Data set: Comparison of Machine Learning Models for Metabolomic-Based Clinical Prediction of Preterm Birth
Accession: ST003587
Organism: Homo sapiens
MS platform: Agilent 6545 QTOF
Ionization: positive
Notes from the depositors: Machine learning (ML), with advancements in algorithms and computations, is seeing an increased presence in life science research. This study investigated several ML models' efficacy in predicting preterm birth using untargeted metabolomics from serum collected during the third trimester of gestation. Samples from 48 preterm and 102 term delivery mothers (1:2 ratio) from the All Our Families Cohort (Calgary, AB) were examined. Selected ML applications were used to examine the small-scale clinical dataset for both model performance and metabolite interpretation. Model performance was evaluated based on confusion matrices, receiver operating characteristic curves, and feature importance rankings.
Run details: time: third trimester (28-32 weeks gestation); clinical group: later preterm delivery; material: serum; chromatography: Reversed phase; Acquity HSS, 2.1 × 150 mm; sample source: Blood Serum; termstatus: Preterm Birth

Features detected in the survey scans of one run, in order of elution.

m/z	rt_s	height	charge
279.192	476	1.0e3	-
239.162	477	2.6e3	1
513.814	477	1.5e3	-
315.213	477	1.3e3	-
633.254	477	1.2e3	1
219.047	477	2.1e3	1
347.040	477	1.1e3	2
150.513	477	8.6e2	-
238.021	478	3.4e3	2
258.534	478	3.1e3	2
469.287	478	2.8e3	-
150.016	478	2.3e3	-
179.014	478	1.9e3	2
302.999	478	1.8e3	-
178.014	478	1.4e3	2
129.001	478	1.2e3	-
339.177	478	1.1e3	-
321.165	478	9.8e2	-
459.068	478	9.6e2	1
180.012	478	8.8e2	-
171.027	478	6.9e2	-
319.988	478	6.8e2	-
180.963	478	1.6e3	-
447.775	478	1.4e3	-
158.519	478	1.1e3	2
162.039	478	8.9e2	-
175.024	479	9.3e2	-
469.788	479	1.4e3	2
367.211	479	1.9e3	1
425.762	479	1.0e3	-
385.221	480	3.0e3	1
225.195	480	1.6e3	-
128.951	480	1.6e3	-
212.088	480	1.4e3	2
172.169	480	3.5e3	1
379.208	480	9.5e2	-
277.140	481	3.9e3	1
223.166	481	7.7e2	-
273.145	481	1.3e3	-
520.303	481	7.2e2	-
425.260	482	2.1e3	-
249.146	482	3.1e3	-
251.161	482	8.6e2	-
281.135	482	7.1e2	-
385.137	483	1.3e3	-
221.151	483	4.8e3	-
125.986	483	3.2e3	-
101.949	484	1.7e3	-
247.130	484	1.7e3	-
142.976	484	1.4e3	-
223.130	484	1.3e3	-
739.479	484	6.5e2	-
225.148	484	7.5e2	-
381.234	485	8.9e2	-
476.277	485	7.2e2	2
84.959	486	1.6e3	-
261.109	486	8.6e2	-
209.153	486	6.2e2	-
498.290	486	6.2e2	-
178.123	487	1.6e3	-
307.187	487	2.3e3	-
417.245	487	7.8e2	-
385.221	487	2.8e3	1
367.210	487	2.3e3	1
232.601	487	1.1e3	-
402.247	487	8.9e2	-
461.270	487	8.1e2	-
695.453	487	6.4e2	-
212.088	488	3.0e3	2
425.213	488	8.6e2	-
265.104	489	1.1e3	-
271.130	489	9.7e2	-
250.178	489	2.3e3	1
305.171	489	1.0e3	-
325.161	490	8.6e2	-
265.141	491	1.2e3	-
337.161	491	7.1e2	-
369.224	491	4.5e3	1
147.031	491	9.4e2	-
140.068	491	9.7e2	-
183.069	491	6.4e2	-
299.182	491	4.4e3	1
305.208	492	1.2e3	-
307.150	492	9.1e2	-
373.218	492	8.4e2	-
414.299	492	3.5e3	1
265.148	492	1.6e3	2
244.637	492	1.5e3	2
285.065	492	1.2e3	-
257.070	492	9.2e2	-
224.095	492	9.0e2	-
494.283	492	7.7e2	-
652.399	492	7.6e2	-
450.320	492	3.4e3	1
432.309	492	2.7e3	1
129.562	492	8.9e2	-
230.113	492	7.4e2	-
179.143	493	2.3e3	-
488.267	493	7.1e2	-
219.135	493	3.0e3	-
302.304	493	1.7e3	1
606.382	493	1.4e3	-
630.386	493	1.2e3	2
347.266	493	6.7e2	-
265.176	493	1.7e3	-
608.373	493	1.6e3	2
223.167	493	8.8e2	-
607.396	493	7.3e2	-
201.185	494	6.6e2	-
330.245	494	1.0e3	-
253.140	495	1.5e3	-
275.123	495	1.2e3	-
264.096	495	6.2e2	-
309.130	495	1.6e3	1
213.148	495	8.6e2	-
155.570	495	6.3e2	-
586.360	495	1.8e3	2
176.142	495	1.7e3	-
343.208	496	1.3e3	-
404.205	496	8.1e2	-
323.145	496	6.9e2	-
564.848	496	1.3e3	2
387.179	496	1.3e3	1
425.134	496	8.7e2	-
440.265	496	7.7e2	-
418.252	496	8.3e2	-
564.347	497	2.2e3	-
269.208	497	1.0e3	-
725.461	497	6.3e2	-
291.205	497	1.2e3	-
262.177	497	8.6e2	-
183.174	497	7.0e2	-
259.130	498	4.9e3	1
396.240	498	1.0e3	-
191.599	498	6.4e2	-
303.216	498	1.2e3	-
295.151	498	1.0e3	-
542.334	498	2.2e3	2
285.205	498	1.6e3	-
374.226	498	9.3e2	-
81.520	499	1.1e3	-
520.823	499	1.4e3	2
681.435	500	1.3e3	-
126.075	500	8.3e2	-
158.962	500	4.0e3	-
253.177	500	1.5e3	-
198.185	500	1.0e3	-
520.321	501	2.2e3	-
309.130	501	1.2e3	-
275.161	501	2.7e3	-
313.234	501	8.3e2	-
96.960	501	7.8e2	-
638.414	501	6.8e2	-
235.130	502	8.0e2	-
498.308	502	2.3e3	2
279.192	502	2.1e3	-
476.796	502	1.0e3	-
594.388	502	8.7e2	-
476.185	503	2.5e3	1
453.178	503	1.6e3	1
470.168	503	1.1e3	-
459.195	503	1.1e3	1
224.604	503	3.1e3	2
407.181	503	2.9e3	1
637.409	503	2.2e3	-
388.200	503	2.1e3	2
476.294	503	2.0e3	-
221.117	503	1.8e3	-
255.156	503	1.2e3	-
175.111	503	9.5e2	-
333.166	503	1.5e3	-
233.590	503	1.1e3	-
342.176	503	9.4e2	2
161.096	503	7.3e2	-
57.069	503	6.2e2	-
374.163	504	1.3e3	-
199.093	504	9.7e2	-
208.099	504	8.1e2	-
454.783	504	7.8e2	-
244.637	504	7.1e2	-
472.302	504	4.6e3	1
593.385	504	3.6e3	-
339.153	504	2.4e3	1
262.144	504	2.0e3	-
178.580	504	1.8e3	-
414.299	504	1.8e3	1
432.309	504	1.1e3	-
187.586	504	6.4e2	-
450.320	504	4.4e3	1
315.134	505	2.5e3	2
463.231	505	1.0e3	1
181.039	505	7.9e2	-
269.111	505	7.4e2	-
531.219	505	3.2e3	1
269.172	505	2.4e3	1
137.523	505	1.6e3	-
347.182	505	1.3e3	-
93.989	505	1.1e3	-
340.023	505	8.0e2	-
278.117	505	6.8e2	-
307.048	505	3.8e3	1
242.070	505	2.7e3	2
233.153	505	1.7e3	-
172.052	505	1.4e3	-
324.038	505	1.3e3	-
121.029	505	1.0e3	-
114.502	506	1.3e3	-
549.359	506	4.6e3	1
174.559	506	7.1e2	-
251.127	506	2.0e3	1
359.217	506	6.6e2	-
179.106	506	6.5e2	-
209.117	507	1.2e3	-
379.208	507	1.2e3	-
454.281	507	1.5e3	-
476.619	508	6.9e2	-
437.192	508	3.7e3	1
432.268	508	1.1e3	2
439.229	508	1.1e3	-
343.208	508	6.5e2	-
339.177	508	4.1e3	1
410.255	509	6.9e2	-
461.943	509	6.5e2	3
333.202	510	4.2e3	1
337.161	510	1.1e3	-
561.359	510	1.5e3	-
219.174	510	1.2e3	-
489.301	511	1.6e3	1
363.177	511	2.2e3	1
659.407	511	8.6e2	-
445.198	511	7.8e2	-
231.135	512	3.1e3	1
335.218	512	3.0e3	1
122.096	513	2.1e3	-
121.088	513	2.3e3	-
305.208	514	4.1e3	1
491.299	514	1.1e3	-
269.208	514	2.3e3	1
297.177	514	1.1e3	-
305.171	514	9.2e2	-
474.148	515	9.2e2	-
615.882	515	8.8e2	-
519.312	515	8.3e2	-
321.166	515	2.5e3	1
186.185	515	1.3e3	-
335.181	515	1.1e3	-
637.895	515	9.5e2	-
451.163	516	4.4e3	1
489.110	516	1.2e3	-
315.156	516	1.0e3	-
415.210	516	9.2e2	-
563.339	516	9.0e2	1
286.085	516	6.8e2	-
265.572	516	1.5e3	-
495.127	516	1.2e3	-
593.869	516	8.5e2	-
249.145	516	1.4e3	-
323.145	517	1.3e3	-
615.381	517	1.3e3	-
469.287	517	1.2e3	-
308.125	517	2.2e3	1
286.143	517	1.3e3	-
347.182	518	6.5e2	-
327.007	519	8.2e2	-
329.004	519	7.4e2	-
350.986	519	3.3e3	-
352.983	519	7.9e2	-
348.989	519	2.9e3	1
447.273	519	1.7e3	2
239.125	519	9.3e2	-
98.984	519	7.3e2	-
289.177	520	1.5e3	-
261.145	520	1.3e3	-
235.166	520	2.1e3	1
373.255	520	1.8e3	-
405.260	520	8.9e2	-
269.172	521	1.8e3	-
549.843	521	9.1e2	-
255.194	521	7.3e2	-
571.354	521	1.5e3	2
345.202	521	1.4e3	-
184.591	522	1.3e3	-
221.151	522	3.7e3	-
271.189	522	8.2e2	-
257.174	522	1.2e3	-
361.257	523	2.8e3	1
164.078	523	9.6e2	-
343.247	523	3.2e3	1
200.106	523	1.5e3	2
277.140	523	1.5e3	-
425.260	524	2.1e3	2
664.422	524	1.2e3	-
293.135	524	9.2e2	-
160.957	524	7.7e2	-
304.299	524	7.2e2	-
363.177	524	1.3e3	-
324.216	524	1.2e3	-
195.583	524	1.1e3	-
265.141	524	7.2e2	-
475.286	524	7.2e2	-
179.106	525	1.1e3	-
403.247	525	2.3e3	2
527.328	525	1.6e3	-
783.505	525	7.5e2	-
188.070	526	7.4e2	-
381.234	526	2.3e3	2
527.830	527	9.3e2	-
237.146	527	1.5e3	-
495.966	527	6.7e2	3
329.229	528	3.1e3	1
386.252	528	1.0e3	-
313.164	528	9.0e2	-
505.817	528	6.9e2	-
183.174	528	6.7e2	-
398.240	528	3.3e3	1
739.479	528	1.5e3	1
351.215	528	1.3e3	1
295.153	528	9.0e2	-
351.110	528	6.2e2	-
407.181	529	9.3e2	-
359.221	529	7.5e2	-
369.225	529	7.3e2	-
195.137	529	6.8e2	-
468.307	529	1.7e3	1
441.164	529	6.4e2	-
695.453	529	2.9e3	-
283.130	529	6.2e2	-
163.586	530	2.2e3	2
357.202	530	1.5e3	1
279.156	530	1.3e3	-
269.172	530	7.0e2	-
453.244	530	9.9e2	-
431.260	530	8.2e2	-
336.164	531	1.0e3	2
331.133	531	9.7e2	-
823.377	531	3.6e3	1
488.134	531	9.9e2	-
241.070	531	8.4e2	-
333.141	531	6.9e2	-
404.218	531	3.0e3	1
412.319	531	2.6e3	1
406.166	531	2.1e3	2
432.250	531	2.0e3	1
471.144	531	1.8e3	1
339.213	531	1.7e3	1
242.573	531	1.6e3	2
494.151	531	1.1e3	-
696.456	531	8.5e2	-
234.148	531	8.2e2	-
263.086	531	7.8e2	-
773.377	531	7.5e2	1
243.571	531	7.5e2	-
241.572	531	6.2e2	-
172.169	532	3.8e3	1
160.562	532	1.9e3	2
181.076	532	1.0e3	-
425.148	532	1.4e3	1
483.302	533	1.0e3	-
461.289	533	7.7e2	2
564.346	533	6.6e2	-
651.428	534	4.7e3	-
274.179	534	6.3e2	-
666.916	534	6.4e2	-
449.213	534	9.5e2	-
267.192	534	8.5e2	-
652.430	535	1.4e3	-
325.161	535	2.8e3	1
319.187	535	2.7e3	1
296.161	535	2.1e3	1
241.119	535	6.5e2	-
247.167	536	3.9e3	-
251.197	536	2.6e3	1
501.176	536	1.2e3	-
317.171	536	1.0e3	-
666.415	536	7.6e2	-
267.156	536	6.2e2	-
285.107	536	3.3e3	1
477.161	536	2.1e3	1
289.138	536	1.0e3	-
276.194	536	9.8e2	-
602.445	536	6.8e2	-
257.114	536	6.3e2	-
259.127	536	2.7e3	-
226.951	536	2.3e3	-
271.086	536	1.7e3	-
285.146	536	8.4e2	-
243.090	536	8.2e2	-
313.233	536	7.9e2	-
306.206	536	7.8e2	-
284.116	536	7.6e2	-
351.176	536	6.2e2	-
411.204	537	3.6e3	1
323.146	537	3.0e3	1
90.976	537	1.5e3	-
107.966	537	1.5e3	-
297.109	537	1.4e3	-
569.328	537	9.9e2	1
542.333	537	9.8e2	2
331.149	537	9.2e2	-
396.240	537	6.8e2	-
